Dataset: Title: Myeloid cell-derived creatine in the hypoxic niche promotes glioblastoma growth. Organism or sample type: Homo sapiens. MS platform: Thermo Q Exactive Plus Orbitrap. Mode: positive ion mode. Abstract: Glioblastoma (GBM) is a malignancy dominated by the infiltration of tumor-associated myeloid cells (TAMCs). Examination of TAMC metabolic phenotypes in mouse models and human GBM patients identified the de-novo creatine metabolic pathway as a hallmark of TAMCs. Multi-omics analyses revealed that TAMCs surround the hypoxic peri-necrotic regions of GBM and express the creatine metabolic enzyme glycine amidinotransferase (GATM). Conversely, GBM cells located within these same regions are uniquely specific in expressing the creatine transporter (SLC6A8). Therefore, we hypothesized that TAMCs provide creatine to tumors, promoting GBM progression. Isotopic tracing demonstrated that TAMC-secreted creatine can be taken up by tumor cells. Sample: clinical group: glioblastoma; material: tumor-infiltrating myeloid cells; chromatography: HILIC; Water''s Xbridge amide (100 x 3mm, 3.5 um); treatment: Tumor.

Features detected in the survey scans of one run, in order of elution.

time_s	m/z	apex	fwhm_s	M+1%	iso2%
541	87.0916	1.3e4	16	-	-
541	186.0581	1.2e4	16	-	-
541	156.1131	1.2e4	38	-	-
543	197.1283	1.5e4	44	-	-
545	77.0709	6.8e4	46	-	-
545	432.2801	5.1e4	80	-	-
545	137.0709	3.9e4	16	-	-
545	285.2171	3.3e4	8	-	-
545	197.0007	2.9e4	30	-	-
545	164.1393	2.7e4	10	-	-
545	139.1229	2.1e4	71	-	-
545	203.1833	1.8e4	18	-	-
547	262.2013	8.8e4	85	-	-
547	144.9821	3.7e4	54	-	-
547	230.2477	2.8e4	48	-	-
547	81.0425	2.3e4	14	-	-
547	102.0662	2.0e4	42	-	-
547	400.3055	1.8e4	46	-	-
547	184.9200	1.7e4	22	-	-
547	86.0712	1.6e4	64	-	-
547	138.0661	1.5e4	18	-	-
549	228.1957	9.1e4	176	-	-
549	337.1425	2.3e4	40	-	-
549	328.1966	1.7e4	26	-	-
549	125.0902	1.7e4	10	-	-
549	118.0884	1.6e4	24	-	-
549	146.9802	1.6e4	32	-	-
549	252.8573	1.5e4	38	-	-
549	320.7165	1.4e4	8	-	-
549	118.0767	1.3e4	24	-	-
551	239.2481	2.1e4	46	-	-
551	132.0966	1.7e4	42	-	-
551	85.0670	1.1e4	24	-	-
552	202.8860	2.4e4	36	-	-
552	294.7897	1.7e4	38	-	-
552	112.0868	1.2e4	20	-	-
554	161.0920	2.0e4	28	-	-
554	301.2049	1.6e4	26	-	-
554	405.0527	1.3e4	14	-	-
556	208.1623	2.4e4	136	-	-
556	156.0767	2.2e4	64	-	-
556	186.1124	2.1e4	36	-	-
556	142.1227	1.7e4	36	-	-
556	345.2311	1.6e4	38	-	-
558	292.7923	2.3e4	30	-	-
558	194.8729	1.5e4	38	-	-
560	284.1703	2.0e4	72	-	-
560	189.1232	1.6e4	56	-	-
560	138.0665	1.5e4	14	-	-
562	83.0578	6.4e4	69	-	-
562	218.8600	3.3e4	36	-	-
562	318.3000	2.6e4	22	-	-
562	146.1175	2.4e4	46	-	-
562	241.1545	2.1e4	58	-	-
562	134.0712	1.7e4	48	-	-
562	176.0919	1.4e4	24	-	-
562	304.0080	1.4e4	24	-	-
562	216.8333	1.4e4	20	-	-
562	83.0401	1.3e4	20	-	-
564	83.0644	2.7e4	40	-	-
564	115.0946	2.2e4	20	-	-
564	520.3324	2.1e4	66	-	-
564	162.0761	1.7e4	56	-	-
564	155.0925	1.6e4	18	-	-
564	154.0934	1.4e4	26	-	-
564	448.3502	1.2e4	14	-	-
564	104.0082	1.0e4	20	-	-
566	286.2488	1.3e5	101	20	-
566	346.3313	7.5e4	85	-	-
566	476.3061	4.4e4	70	-	-
566	159.0916	2.1e4	60	-	-
566	395.1953	2.0e4	34	-	-
566	131.0896	1.8e4	46	-	-
566	86.0236	1.8e4	76	-	-
566	201.1234	1.7e4	28	-	-
566	215.1577	1.6e4	20	-	-
566	184.1808	1.5e4	38	-	-
566	133.0316	1.4e4	20	-	-
566	280.8603	1.1e4	18	-	-
568	246.2064	1.2e5	83	-	-
568	110.0270	6.8e4	10	-	-
568	488.3578	2.9e4	44	-	-
568	87.0553	1.9e4	115	-	-
568	164.0818	1.8e4	20	-	-
568	145.1335	1.7e4	48	-	-
568	112.0757	1.5e4	30	-	-
568	98.9748	1.2e4	22	-	-
568	140.1069	9.3e3	14	-	-
570	171.0763	1.9e4	48	-	-
570	163.0865	1.6e4	18	-	-
570	142.9480	1.3e4	32	-	-
572	445.2330	6.1e4	20	34	-
572	60.0577	2.7e4	87	-	-
572	190.1072	2.3e4	24	-	-
572	218.9174	1.7e4	22	-	-
572	276.8183	1.6e4	10	-	-
572	422.1948	1.5e4	14	-	-
572	398.2408	1.4e4	12	-	-
572	91.0520	1.0e4	14	-	-
574	230.1749	2.0e4	60	-	-
574	324.1582	2.0e4	20	-	-
574	298.1856	1.3e4	28	-	-
576	77.0709	5.4e4	16	-	-
576	194.1288	1.7e4	48	-	-
576	158.0963	1.3e4	30	-	-
578	158.9220	3.1e4	107	-	-
578	154.0586	2.9e4	8	-	-
578	151.1229	1.3e4	10	-	-
580	140.0015	1.1e5	12	-	-
580	113.1073	8.9e4	22	-	-
580	190.1298	7.7e4	10	-	-
580	257.1860	5.0e4	10	-	-
580	170.0326	4.4e4	10	-	-
580	157.1699	1.2e4	18	-	-
580	180.1020	1.1e4	20	-	-
582	181.0970	2.3e4	63	-	-
582	347.3345	1.8e4	62	-	-
582	212.8439	1.7e4	68	-	-
582	308.7660	1.5e4	14	-	-
582	266.1518	1.3e4	8	-	-
584	318.8158	3.2e4	16	-	-
584	175.1078	1.6e4	26	-	-
586	234.8338	5.4e4	26	-	-
586	124.9436	2.2e4	34	-	-
588	83.0630	6.8e4	28	-	-
588	310.1133	3.3e4	10	-	-
588	167.0895	2.8e4	62	-	-
588	119.9822	2.6e4	22	-	-
588	215.2562	2.5e4	30	-	-
590	76.0757	1.9e5	16	-	-
590	116.8909	5.2e4	22	-	-
590	218.8657	3.2e4	22	-	-
590	152.0221	2.7e4	16	-	-
590	167.0927	1.9e4	22	-	-
590	79.9704	1.9e4	14	-	-
590	160.1161	1.7e4	32	-	-
592	250.8078	1.4e5	16	-	-
592	212.8517	1.2e5	14	-	-
592	314.7872	1.1e5	14	-	-
592	258.8783	9.8e4	16	-	-
592	196.9522	8.3e4	24	-	-
592	300.9461	7.6e4	16	-	-
592	336.8715	7.1e4	8	-	-
592	414.2149	7.0e4	16	-	-
592	414.8970	6.7e4	8	-	-
592	409.1830	6.7e4	28	-	-
592	234.8398	6.4e4	14	-	-
592	122.9244	6.0e4	14	-	-
592	392.9059	5.7e4	14	-	-
592	365.1567	5.6e4	28	-	-
592	318.8992	5.4e4	12	-	-
592	422.8138	5.3e4	18	-	-
592	242.7946	5.0e4	18	-	-
592	252.9187	4.5e4	18	-	-
592	103.0865	4.4e4	174	-	-
592	296.9271	4.4e4	16	-	-
592	155.1178	4.3e4	18	-	-
592	512.7200	4.0e4	16	-	-
592	198.9593	3.8e4	14	-	-
592	240.8736	3.6e4	14	-	-
592	344.8394	3.3e4	26	-	-
592	306.7741	3.1e4	12	-	-
592	334.8642	2.8e4	18	-	-
592	387.1798	2.8e4	32	-	-
592	738.6543	2.7e4	12	-	-
592	118.0611	2.7e4	10	-	-
592	77.9264	2.6e4	12	-	-
592	136.8966	2.2e4	10	-	-
592	434.7457	2.2e4	18	-	-
592	485.3027	2.1e4	24	-	-
592	106.0498	2.1e4	36	-	-
592	240.1439	2.0e4	48	-	-
592	146.0270	1.9e4	50	-	-
592	75.0917	1.9e4	20	-	-
592	186.1489	1.7e4	18	-	-
594	121.0162	2.3e5	16	-	-
594	338.8316	2.3e5	16	-	-
594	290.8835	2.3e5	12	-	-
594	294.9291	2.2e5	16	-	-
594	168.8621	2.0e5	16	-	-
594	376.7874	1.8e5	12	-	-
594	334.8731	1.7e5	10	-	-
594	140.9174	1.7e5	14	-	-
594	274.8522	1.7e5	12	-	-
594	140.9363	1.5e5	12	-	-
594	336.8525	1.4e5	12	-	-
594	438.7879	1.2e5	14	-	-
594	274.9097	1.1e5	12	-	-
594	180.8713	1.0e5	12	-	-
594	278.8296	9.7e4	12	-	-
594	210.8725	8.8e4	14	-	-
594	476.7440	8.2e4	10	-	-
594	374.8085	8.0e4	12	-	-
594	340.8296	7.9e4	14	-	-
594	278.9513	7.9e4	18	-	-
594	350.7638	7.7e4	16	-	-
594	378.7855	7.6e4	12	-	-
594	412.7641	7.5e4	16	-	-
594	238.9134	7.4e4	12	-	-
594	80.9867	7.4e4	18	-	-
